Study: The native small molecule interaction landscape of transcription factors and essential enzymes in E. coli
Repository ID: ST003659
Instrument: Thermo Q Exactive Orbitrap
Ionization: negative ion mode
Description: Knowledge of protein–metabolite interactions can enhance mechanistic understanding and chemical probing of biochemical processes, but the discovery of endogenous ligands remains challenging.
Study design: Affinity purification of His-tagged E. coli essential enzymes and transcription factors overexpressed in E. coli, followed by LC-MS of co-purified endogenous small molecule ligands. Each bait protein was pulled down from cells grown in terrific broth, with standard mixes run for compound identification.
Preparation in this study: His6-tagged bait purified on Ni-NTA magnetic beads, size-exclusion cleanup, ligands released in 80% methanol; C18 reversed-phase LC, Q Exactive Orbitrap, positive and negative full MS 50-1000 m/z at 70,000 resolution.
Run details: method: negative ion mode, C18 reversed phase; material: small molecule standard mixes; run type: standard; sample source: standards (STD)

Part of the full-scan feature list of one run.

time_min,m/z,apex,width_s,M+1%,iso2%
1.82,404.827,1.5e4,81,-,-
1.82,269.049,1.3e4,10,-,-
1.82,302.954,1.1e4,12,-,-
1.82,349.926,9.9e3,6,-,-
1.82,324.940,9.0e3,13,-,-
1.84,341.009,1.1e5,4,-,-
1.84,367.005,1.1e5,4,-,-
1.84,326.993,1.0e5,4,-,-
1.84,293.038,1.0e5,4,-,-
1.84,339.011,9.7e4,4,-,-
1.84,369.003,8.8e4,4,-,-
1.84,265.043,7.9e4,4,-,-
1.84,395.000,7.9e4,4,-,-
1.84,311.016,6.8e4,4,-,-
1.84,281.056,6.1e4,4,-,-
1.84,331.003,5.9e4,4,-,-
1.84,325.032,5.6e4,4,-,-
1.84,237.047,4.6e4,4,-,-
1.84,358.998,4.1e4,4,-,-
1.84,353.027,3.5e4,4,-,-
1.84,342.863,2.6e4,108,-,-
1.84,252.066,2.3e4,56,-,-
1.84,257.139,1.2e4,19,-,-
1.84,165.018,1.1e4,12,-,-
1.84,238.900,1.1e4,12,-,-
1.86,492.775,1.7e4,76,-,-
1.86,349.057,1.0e4,12,-,-
1.86,518.825,9.4e3,10,-,-
1.88,160.039,2.6e4,7,-,-
1.88,398.835,1.2e4,14,-,-
1.89,296.057,2.2e4,49,-,-
1.89,392.829,1.6e4,26,-,-
1.89,344.860,1.5e4,12,-,-
1.91,396.123,1.4e4,23,-,-
1.93,478.793,1.5e4,41,-,-
1.93,200.936,1.1e4,67,-,-
1.95,243.066,5.1e4,8,-,-
1.95,473.122,4.4e4,8,-,-
1.95,266.902,3.8e4,124,-,-
1.95,486.783,2.2e4,66,-,-
